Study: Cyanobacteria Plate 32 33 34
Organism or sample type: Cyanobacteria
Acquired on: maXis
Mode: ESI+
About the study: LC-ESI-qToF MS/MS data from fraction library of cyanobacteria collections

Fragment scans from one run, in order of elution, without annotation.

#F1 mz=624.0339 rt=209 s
267.9468 : 0.047
269.9397 : 0.050
289.9463 : 0.044
291.9441 : 0.036
331.9547 : 0.047
393.9726 : 0.070
413.9733 : 0.074
455.9876 : 0.063
475.9932 : 0.085
477.9898 : 0.073
478.9931 : 0.036
540.0110 : 0.104
558.0132 : 0.048
622.0291 : 1.000

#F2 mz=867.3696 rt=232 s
437.1921 : 0.048
437.2382 : 0.059
453.1671 : 1.000
454.1696 : 0.191
455.1664 : 0.102

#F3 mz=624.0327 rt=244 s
247.9267 : 0.042
289.9408 : 0.040
349.9678 : 0.037
373.9554 : 0.042
413.9804 : 0.055
415.9710 : 0.040
455.9890 : 0.070
475.9929 : 0.051
477.9921 : 0.077
478.9872 : 0.038
540.0081 : 0.102
541.0015 : 0.037
558.0142 : 0.050
622.0291 : 1.000

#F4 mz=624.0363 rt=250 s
186.9632 : 0.062
289.9378 : 0.044
290.9251 : 0.033
292.9258 : 0.034
331.9548 : 0.064
373.9592 : 0.042
393.9727 : 0.059
413.9774 : 0.049
475.9912 : 0.058
477.9855 : 0.067
540.0042 : 0.110
541.0047 : 0.040
622.0277 : 1.000
624.0304 : 0.063

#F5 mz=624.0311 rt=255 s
291.9415 : 0.030
331.9511 : 0.036
332.9554 : 0.035
351.9591 : 0.054
391.9789 : 0.029
393.9678 : 0.081
415.9666 : 0.043
475.9949 : 0.065
477.9879 : 0.092
540.0060 : 0.132
541.0156 : 0.043
558.0145 : 0.047
622.0291 : 1.000
624.0348 : 0.036

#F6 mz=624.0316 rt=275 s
269.9353 : 0.036
274.9331 : 0.053
289.9445 : 0.035
331.9479 : 0.040
353.9602 : 0.046
393.9714 : 0.052
455.9890 : 0.036
475.9921 : 0.075
477.9865 : 0.089
540.0045 : 0.172
541.0024 : 0.033
558.0147 : 0.085
622.0291 : 1.000
624.0344 : 0.041

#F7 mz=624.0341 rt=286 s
125.9921 : 0.030
331.9511 : 0.035
351.9566 : 0.030
391.9723 : 0.033
393.9680 : 0.070
413.9753 : 0.051
415.9718 : 0.044
455.9861 : 0.040
457.9847 : 0.030
475.9921 : 0.054
477.9865 : 0.068
540.0070 : 0.163
558.0111 : 0.053
622.0294 : 1.000

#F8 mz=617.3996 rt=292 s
103.9838 : 0.078
145.0232 : 0.142
188.0774 : 0.085
217.0818 : 0.071
246.1616 : 0.135
309.2001 : 0.049
313.1751 : 0.114
314.1771 : 0.058
331.1851 : 1.000
332.1891 : 0.162
333.2031 : 0.260
334.2047 : 0.057
477.9869 : 0.045
540.0075 : 0.055

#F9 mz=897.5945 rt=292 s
199.0665 : 0.103
211.0638 : 0.421
229.0741 : 1.000
247.0850 : 0.820
261.0970 : 0.132
307.1581 : 0.308
325.1672 : 0.766
343.1784 : 0.945
344.1843 : 0.146
383.1736 : 0.352
479.2705 : 0.346
611.3807 : 1.000
612.3835 : 0.462
613.3867 : 0.090

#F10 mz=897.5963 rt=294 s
211.0639 : 0.489
229.0732 : 0.712
235.0835 : 0.155
247.0854 : 1.000
248.0899 : 0.153
307.1583 : 0.339
325.1686 : 0.944
326.1737 : 0.149
343.1801 : 0.785
344.1832 : 0.219
383.1743 : 0.186
479.2693 : 0.244
611.3813 : 0.945
612.3832 : 0.358

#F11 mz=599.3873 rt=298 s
207.0989 : 1.000
208.1023 : 0.562
209.1045 : 0.110
226.1181 : 0.048
291.1927 : 0.087
292.1964 : 0.039
293.2104 : 0.039
309.2029 : 0.809
310.2062 : 0.797
311.2085 : 0.174
312.2142 : 0.057
313.1726 : 0.167
314.1809 : 0.046
315.1919 : 0.045

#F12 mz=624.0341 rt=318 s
233.0017 : 0.032
289.9409 : 0.048
331.9533 : 0.031
373.9696 : 0.033
393.9634 : 0.053
413.9785 : 0.033
415.9758 : 0.054
455.9851 : 0.077
475.9890 : 0.075
477.9852 : 0.045
540.0065 : 0.144
558.0200 : 0.079
622.0287 : 1.000
624.0281 : 0.043

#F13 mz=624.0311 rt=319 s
290.0086 : 0.027
331.9525 : 0.034
373.9713 : 0.032
393.9680 : 0.048
394.9741 : 0.026
413.9724 : 0.039
415.9693 : 0.049
455.9857 : 0.092
475.9994 : 0.048
477.9891 : 0.064
540.0054 : 0.104
558.0166 : 0.054
622.0291 : 1.000
624.0375 : 0.028

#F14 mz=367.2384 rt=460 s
116.0555 : 0.055
133.1010 : 0.073
172.0988 : 0.062
285.1516 : 0.065
321.1703 : 0.087
331.2572 : 0.120
332.2784 : 0.056
365.2650 : 0.180
367.2379 : 1.000

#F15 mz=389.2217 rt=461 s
149.0227 : 0.052
263.1608 : 0.035
353.2440 : 0.390
354.2477 : 0.080
355.2620 : 0.034
389.2221 : 1.000

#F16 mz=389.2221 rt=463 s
149.0216 : 0.241
353.2426 : 0.626
354.2462 : 0.104
387.2749 : 0.052
389.2216 : 1.000

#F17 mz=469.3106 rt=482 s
466.5351 : 0.027
467.5323 : 0.031
469.3131 : 1.000

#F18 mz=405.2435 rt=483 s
101.0040 : 0.082
187.1491 : 0.045
259.2392 : 0.065
325.2119 : 0.080
327.2289 : 1.000
328.2308 : 0.286
345.2390 : 0.272
346.2442 : 0.136
349.2077 : 0.052
391.3398 : 0.077

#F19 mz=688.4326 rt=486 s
233.0819 : 0.028
250.0880 : 0.053
272.0677 : 0.073
325.2123 : 0.116
325.2711 : 0.047
327.2306 : 0.202
328.2280 : 0.063
329.2128 : 0.027
345.2396 : 0.038
384.1933 : 1.000
385.1968 : 0.243
386.1981 : 0.047
402.2048 : 0.069
425.2152 : 0.027

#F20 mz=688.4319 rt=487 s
254.0960 : 0.056
325.2100 : 0.169
325.2727 : 0.242
326.2121 : 0.093
326.2758 : 0.085
327.2280 : 0.248
328.2341 : 0.069
329.2035 : 0.098
337.2001 : 0.075
384.1935 : 1.000
385.1978 : 0.180
386.1962 : 0.107

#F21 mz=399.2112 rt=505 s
156.1389 : 0.010
173.0946 : 0.021
191.1032 : 0.015
210.0942 : 0.009
296.2959 : 0.016
364.3597 : 0.019
380.3531 : 0.011
381.3050 : 0.016
399.2111 : 1.000

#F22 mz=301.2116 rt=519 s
121.1061 : 0.032
159.1370 : 0.031
168.1536 : 0.030
240.2403 : 0.187
257.2442 : 0.133
258.2499 : 0.504
259.2525 : 0.170
275.2544 : 0.045
276.2624 : 0.097
301.2104 : 1.000

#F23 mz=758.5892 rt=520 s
133.0995 : 0.086
184.0736 : 0.582
185.0782 : 0.088
391.2770 : 0.152
432.2890 : 0.086
657.5392 : 0.108
671.5201 : 0.524
671.6370 : 0.122
672.5226 : 0.233
673.5210 : 0.083
684.5520 : 0.093
755.5270 : 0.113
756.5479 : 0.348
758.5860 : 1.000

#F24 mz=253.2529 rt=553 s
172.0973 : 1.000
173.1007 : 0.160
186.1113 : 0.105
186.1859 : 0.072
194.0766 : 0.199

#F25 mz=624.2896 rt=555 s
208.9692 : 0.062
288.9318 : 0.088
309.9472 : 0.054
311.9505 : 0.088
393.9690 : 0.083
395.6870 : 0.056
413.9775 : 0.061
475.9966 : 0.078
477.9922 : 0.136
540.0086 : 0.115
545.2540 : 0.115
606.2734 : 0.064
622.0292 : 1.000
624.2925 : 0.075

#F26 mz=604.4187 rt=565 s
145.1018 : 0.055
254.1048 : 0.062
604.4176 : 1.000

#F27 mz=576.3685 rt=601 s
216.1416 : 0.126
217.1446 : 0.072
241.1928 : 0.034
305.2168 : 0.034
361.2334 : 0.477
362.2360 : 0.182
387.2515 : 0.212
388.2545 : 0.109
516.3671 : 0.047
573.5112 : 0.058
574.4050 : 0.069
576.3689 : 1.000

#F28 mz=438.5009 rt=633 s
186.1089 : 0.254
438.5018 : 1.000

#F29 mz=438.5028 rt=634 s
202.1130 : 0.217
438.5012 : 1.000

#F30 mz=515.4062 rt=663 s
193.1198 : 0.691
193.1618 : 0.030
194.1236 : 0.102
237.1103 : 0.597
238.1161 : 0.103
453.7829 : 0.031
471.4096 : 0.052
471.7917 : 0.042
515.4052 : 1.000

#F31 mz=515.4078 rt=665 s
193.1207 : 0.904
194.1216 : 0.124
237.1107 : 0.864
238.1127 : 0.112
254.1049 : 0.032
268.1156 : 0.031
282.1299 : 0.051
318.7920 : 0.058
431.3765 : 0.051
471.4120 : 0.048
471.8052 : 0.042
489.8202 : 0.035
515.4083 : 1.000

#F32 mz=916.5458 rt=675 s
172.0947 : 0.262
173.0936 : 0.085
254.0997 : 1.000
255.1043 : 0.166
255.1472 : 0.060
289.1954 : 0.074
402.2621 : 0.069
447.2838 : 0.065
535.3350 : 0.056
665.4541 : 0.069
685.4307 : 0.363
686.4366 : 0.147
687.4424 : 0.111
913.5994 : 0.068

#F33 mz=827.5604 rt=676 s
124.0875 : 0.125
148.0869 : 0.144
162.1029 : 0.202
163.0970 : 0.096
163.1263 : 0.102
164.1192 : 0.071
165.1133 : 1.000
166.0978 : 0.457
166.1174 : 0.150
167.1181 : 0.164
168.1182 : 0.085
563.3752 : 0.078
665.4382 : 0.108
825.5552 : 0.069

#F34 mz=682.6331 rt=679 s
262.2540 : 0.209
383.1489 : 0.220
439.2036 : 0.316
495.2670 : 0.851
496.2696 : 0.364
497.2740 : 0.245
551.3226 : 0.281
552.3267 : 0.243
607.3847 : 0.295
608.3866 : 0.211
663.4548 : 1.000
664.4546 : 0.521
665.4581 : 0.270
682.6350 : 0.245

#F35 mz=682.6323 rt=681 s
95.0821 : 0.177
298.2698 : 0.249
495.2640 : 0.867
496.2683 : 0.464
551.3184 : 0.433
552.3280 : 0.338
607.3891 : 0.236
663.4443 : 1.000
664.4556 : 0.433
664.6210 : 0.259
665.4543 : 0.192
679.5084 : 0.172
680.4863 : 0.231
682.6358 : 0.667

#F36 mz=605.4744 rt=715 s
215.0888 : 0.110
603.4887 : 0.176
605.4770 : 1.000

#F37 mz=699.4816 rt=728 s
458.3833 : 0.077
459.3909 : 0.050
527.4060 : 0.108
531.4315 : 0.039
571.3882 : 0.056
613.4418 : 0.125
614.4471 : 0.158
696.6128 : 0.104
697.5073 : 0.038
697.6052 : 0.075
699.4785 : 1.000

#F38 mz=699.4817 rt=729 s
195.0633 : 0.028
254.0976 : 0.035
435.3083 : 0.030
458.3875 : 0.084
460.4168 : 0.030
527.4110 : 0.048
549.4780 : 0.025
613.4431 : 0.237
614.4499 : 0.125
615.4517 : 0.078
696.6137 : 0.083
697.6208 : 0.043
697.7067 : 0.025
699.4818 : 1.000

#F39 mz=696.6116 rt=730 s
458.3839 : 0.282
459.3875 : 0.222
460.3996 : 0.378
613.4472 : 0.721
614.4467 : 0.186
677.4905 : 0.323
696.6171 : 1.000

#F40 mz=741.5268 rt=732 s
236.1503 : 0.050
442.2966 : 0.036
474.3846 : 0.040
500.3901 : 0.035
569.4588 : 0.047
655.4932 : 0.298
656.4952 : 0.116
657.4923 : 0.040
738.5272 : 0.039
738.6235 : 0.103
739.5336 : 0.041
739.6181 : 0.088
741.5277 : 1.000

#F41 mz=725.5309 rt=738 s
121.0989 : 0.092
205.0842 : 0.550
211.2066 : 0.089
311.2522 : 0.092
471.3020 : 0.201
472.3093 : 0.109
484.3964 : 0.360
485.4082 : 0.117
521.4639 : 0.129
685.4342 : 0.176
686.4356 : 0.234
722.6333 : 0.226
723.6299 : 0.129
725.5302 : 1.000

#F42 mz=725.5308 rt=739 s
95.0874 : 0.080
179.0623 : 0.068
183.1014 : 0.074
205.0831 : 0.191
471.3089 : 0.159
472.3072 : 0.076
484.3965 : 0.300
497.3219 : 0.221
587.4921 : 0.082
685.4346 : 0.188
686.4464 : 0.068
722.6257 : 0.109
723.6276 : 0.277
725.5323 : 1.000

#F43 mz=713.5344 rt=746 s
236.1455 : 0.077
310.2787 : 0.069
447.2970 : 0.071
454.9389 : 0.063
474.3816 : 0.106
475.3820 : 0.043
710.5897 : 0.059
711.4249 : 0.081
713.5332 : 1.000

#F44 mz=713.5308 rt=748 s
236.1548 : 0.174
431.2763 : 0.052
447.3147 : 0.051
474.3739 : 0.086
475.3738 : 0.049
711.4284 : 0.150
711.5916 : 0.082
713.5318 : 1.000
